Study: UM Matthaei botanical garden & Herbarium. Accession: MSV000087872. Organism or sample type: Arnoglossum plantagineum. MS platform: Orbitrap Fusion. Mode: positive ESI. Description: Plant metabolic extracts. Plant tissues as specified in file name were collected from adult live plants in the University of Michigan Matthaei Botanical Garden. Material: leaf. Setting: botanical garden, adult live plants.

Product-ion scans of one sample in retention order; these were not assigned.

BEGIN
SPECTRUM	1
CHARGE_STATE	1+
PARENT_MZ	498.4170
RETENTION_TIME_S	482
# m/z	RelativeIntensity
153.0035	157
155.0192	168
171.0141	999
194.0301	41
221.1024	71
223.1181	137
239.1131	370
391.3061	199
475.4001	327
END

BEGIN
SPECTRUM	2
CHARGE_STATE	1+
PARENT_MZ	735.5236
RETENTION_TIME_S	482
# m/z	RelativeIntensity
59.0500	49
131.1072	52
177.0885	815
193.1199	740
207.0992	233
209.1509	45
223.1303	999
239.1612	67
253.1409	213
269.1726	116
END

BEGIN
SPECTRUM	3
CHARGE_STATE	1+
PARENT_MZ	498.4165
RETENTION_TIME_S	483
# m/z	RelativeIntensity
153.0035	172
155.0192	169
171.0141	999
194.0301	46
221.1024	57
223.1182	135
239.1131	358
391.3061	180
475.4002	290
END

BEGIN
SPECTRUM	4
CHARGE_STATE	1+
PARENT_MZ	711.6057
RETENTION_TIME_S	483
# m/z	RelativeIntensity
69.0455	999
157.0149	58
173.0098	250
459.3237	447
711.6069	850
END

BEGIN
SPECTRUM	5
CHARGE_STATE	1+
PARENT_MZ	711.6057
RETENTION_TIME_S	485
# m/z	RelativeIntensity
69.0455	999
157.0149	40
173.0098	261
409.2954	33
459.3237	437
693.5993	32
711.6075	859
END

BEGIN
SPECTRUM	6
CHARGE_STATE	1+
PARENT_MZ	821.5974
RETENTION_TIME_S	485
# m/z	RelativeIntensity
59.0500	40
131.1067	57
177.0884	626
193.1198	999
207.0998	56
209.1505	87
223.1303	599
239.1615	186
253.1406	34
267.1560	35
309.2038	53
END

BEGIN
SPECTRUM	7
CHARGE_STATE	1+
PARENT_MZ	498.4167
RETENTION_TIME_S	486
# m/z	RelativeIntensity
153.0034	179
155.0191	182
171.0140	999
194.0302	49
221.1024	58
223.1181	140
239.1130	381
391.3061	194
475.4001	302
END

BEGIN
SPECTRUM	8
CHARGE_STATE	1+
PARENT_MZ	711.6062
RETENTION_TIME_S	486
# m/z	RelativeIntensity
69.0455	999
157.0143	47
173.0098	239
409.2954	33
459.3234	449
693.5994	31
711.6068	852
END

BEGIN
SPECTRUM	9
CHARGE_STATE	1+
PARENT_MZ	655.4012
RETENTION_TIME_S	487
# m/z	RelativeIntensity
171.0173	30
509.3062	999
595.3797	130
655.3967	962
END

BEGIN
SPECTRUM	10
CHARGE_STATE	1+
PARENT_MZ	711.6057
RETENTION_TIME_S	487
# m/z	RelativeIntensity
69.0455	999
157.0147	36
173.0097	287
459.3235	495
693.5993	31
711.6072	929
END

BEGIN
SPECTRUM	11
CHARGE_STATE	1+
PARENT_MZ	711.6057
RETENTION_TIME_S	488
# m/z	RelativeIntensity
69.0455	999
157.0144	35
173.0099	254
459.3238	436
693.6002	35
711.6083	814
END

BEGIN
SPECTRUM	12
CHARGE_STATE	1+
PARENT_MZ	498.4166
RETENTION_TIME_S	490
# m/z	RelativeIntensity
153.0035	172
155.0191	181
171.0141	999
194.0300	46
221.1025	72
223.1181	140
239.1130	358
391.3060	197
475.4001	302
498.4218	31
END

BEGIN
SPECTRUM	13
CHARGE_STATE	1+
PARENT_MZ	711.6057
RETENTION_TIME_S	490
# m/z	RelativeIntensity
69.0455	999
81.0341	31
157.0151	52
173.0099	245
459.3238	433
711.6073	850
END

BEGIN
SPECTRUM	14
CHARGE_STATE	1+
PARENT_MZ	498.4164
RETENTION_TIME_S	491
# m/z	RelativeIntensity
153.0035	178
155.0192	173
171.0141	999
194.0303	49
221.1026	67
223.1181	143
239.1131	359
391.3062	188
475.4001	307
END

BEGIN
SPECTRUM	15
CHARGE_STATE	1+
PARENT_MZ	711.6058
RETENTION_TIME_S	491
# m/z	RelativeIntensity
69.0455	999
157.0151	39
173.0098	272
459.3237	465
693.6017	36
711.6076	863
END

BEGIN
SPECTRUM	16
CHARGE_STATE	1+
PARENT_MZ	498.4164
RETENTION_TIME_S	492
# m/z	RelativeIntensity
153.0035	180
155.0191	177
171.0140	999
194.0301	50
221.1023	64
223.1181	141
239.1130	349
391.3060	194
475.4000	317
498.4229	35
END

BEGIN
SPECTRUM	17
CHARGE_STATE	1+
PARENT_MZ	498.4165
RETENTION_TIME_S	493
# m/z	RelativeIntensity
153.0035	156
155.0191	168
171.0140	999
194.0301	50
221.1023	69
223.1181	149
239.1130	395
391.3059	219
407.3013	30
475.4001	364
END

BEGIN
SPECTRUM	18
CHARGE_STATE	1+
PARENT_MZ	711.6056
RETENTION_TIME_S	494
# m/z	RelativeIntensity
69.0455	999
157.0146	41
173.0099	270
459.3237	460
711.6072	897
END

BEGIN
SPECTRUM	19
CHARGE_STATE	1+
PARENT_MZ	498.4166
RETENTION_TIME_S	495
# m/z	RelativeIntensity
153.0035	185
155.0192	184
171.0141	999
194.0302	54
221.1025	65
223.1182	137
239.1131	370
391.3060	200
475.4002	311
498.4222	43
END

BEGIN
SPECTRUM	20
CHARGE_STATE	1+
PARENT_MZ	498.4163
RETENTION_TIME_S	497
# m/z	RelativeIntensity
153.0035	165
155.0191	173
171.0141	999
194.0300	50
221.1026	64
223.1182	139
239.1130	346
391.3059	204
475.4000	328
END

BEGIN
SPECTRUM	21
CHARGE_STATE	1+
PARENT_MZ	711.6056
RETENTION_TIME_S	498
# m/z	RelativeIntensity
69.0455	999
157.0150	49
173.0098	262
459.3238	424
711.6079	860
END

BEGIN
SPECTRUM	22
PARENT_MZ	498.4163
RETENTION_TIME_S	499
# m/z	RelativeIntensity
153.0035	179
155.0191	164
171.0141	999
194.0302	49
221.1026	92
223.1181	217
239.1130	519
262.1288	31
391.3060	355
407.3012	44
457.3908	55
475.4000	806
498.4212	66
END

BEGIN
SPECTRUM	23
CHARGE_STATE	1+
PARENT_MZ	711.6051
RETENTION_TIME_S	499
# m/z	RelativeIntensity
69.0455	999
157.0147	46
173.0098	270
409.2958	30
459.3236	503
693.5929	36
711.6069	926
END

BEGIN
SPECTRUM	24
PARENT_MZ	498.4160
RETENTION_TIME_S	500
# m/z	RelativeIntensity
153.0034	184
155.0191	177
171.0140	999
194.0301	46
221.1023	85
223.1181	205
239.1129	523
262.1290	32
391.3060	325
407.3004	40
457.3906	50
475.4000	794
498.4216	63
END

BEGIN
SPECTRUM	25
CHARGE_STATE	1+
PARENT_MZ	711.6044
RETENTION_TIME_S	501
# m/z	RelativeIntensity
69.0454	991
157.0150	40
173.0098	261
459.3235	462
693.5980	32
711.6058	999
END

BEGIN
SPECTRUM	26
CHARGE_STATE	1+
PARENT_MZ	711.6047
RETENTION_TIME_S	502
# m/z	RelativeIntensity
69.0454	999
157.0151	43
173.0098	273
459.3235	470
693.5939	33
711.6058	907
END

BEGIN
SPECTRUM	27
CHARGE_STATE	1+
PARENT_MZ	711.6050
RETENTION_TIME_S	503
# m/z	RelativeIntensity
69.0455	999
157.0148	47
173.0098	260
459.3234	467
693.5987	34
711.6062	894
END

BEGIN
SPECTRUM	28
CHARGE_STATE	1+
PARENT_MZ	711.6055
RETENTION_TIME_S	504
# m/z	RelativeIntensity
69.0455	999
157.0148	51
173.0097	281
409.2957	36
459.3235	528
693.5959	34
711.6064	985
END

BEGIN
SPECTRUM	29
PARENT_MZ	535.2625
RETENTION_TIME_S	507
# m/z	RelativeIntensity
318.7913	40
336.8028	52
363.7896	193
381.8006	291
397.7934	49
408.7872	94
415.8049	46
422.3250	39
426.7983	220
453.7844	40
471.7959	338
489.2550	66
489.8067	647
494.3734	999
494.8746	44
507.2669	232
514.8879	103
535.2617	103
END

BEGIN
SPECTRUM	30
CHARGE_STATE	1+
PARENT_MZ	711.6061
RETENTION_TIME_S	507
# m/z	RelativeIntensity
69.0455	980
157.0150	40
173.0097	273
409.2967	31
459.3237	514
693.5989	37
711.6057	999
END

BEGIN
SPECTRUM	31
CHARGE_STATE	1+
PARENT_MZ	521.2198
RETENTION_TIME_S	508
# m/z	RelativeIntensity
154.9413	143
172.9523	177
210.9683	154
228.9785	567
246.9897	159
285.0051	287
303.0157	243
311.1905	121
311.2578	98
320.0702	133
357.0888	320
366.0932	72
391.1572	137
429.1725	163
447.1819	599
465.1931	818
475.1921	106
521.2189	999
END

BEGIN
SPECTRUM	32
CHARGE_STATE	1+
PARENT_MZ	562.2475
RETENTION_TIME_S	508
# m/z	RelativeIntensity
154.9420	52
172.9525	50
210.9681	62
228.9788	233
246.9892	91
285.0047	164
303.0149	101
311.1900	49
391.1559	89
429.1719	50
447.1825	292
465.1931	518
470.1581	36
503.2062	31
521.2193	999
END

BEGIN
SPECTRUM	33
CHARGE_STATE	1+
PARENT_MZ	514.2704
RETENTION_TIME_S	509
# m/z	RelativeIntensity
196.9366	293
214.9467	281
219.9525	999
237.9628	310
260.9790	93
334.8379	60
END

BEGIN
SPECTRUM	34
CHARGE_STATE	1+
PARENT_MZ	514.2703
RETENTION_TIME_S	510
# m/z	RelativeIntensity
178.9270	33
196.9365	311
214.9472	262
219.9524	999
237.9631	330
260.9790	87
334.8170	49
334.8629	60
473.1660	33
END

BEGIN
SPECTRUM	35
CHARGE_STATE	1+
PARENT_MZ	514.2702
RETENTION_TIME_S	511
# m/z	RelativeIntensity
178.9276	34
196.9365	349
214.9473	301
219.9524	999
235.9960	38
237.9630	318
260.9799	118
334.7641	55
334.8029	86
473.1570	36
END
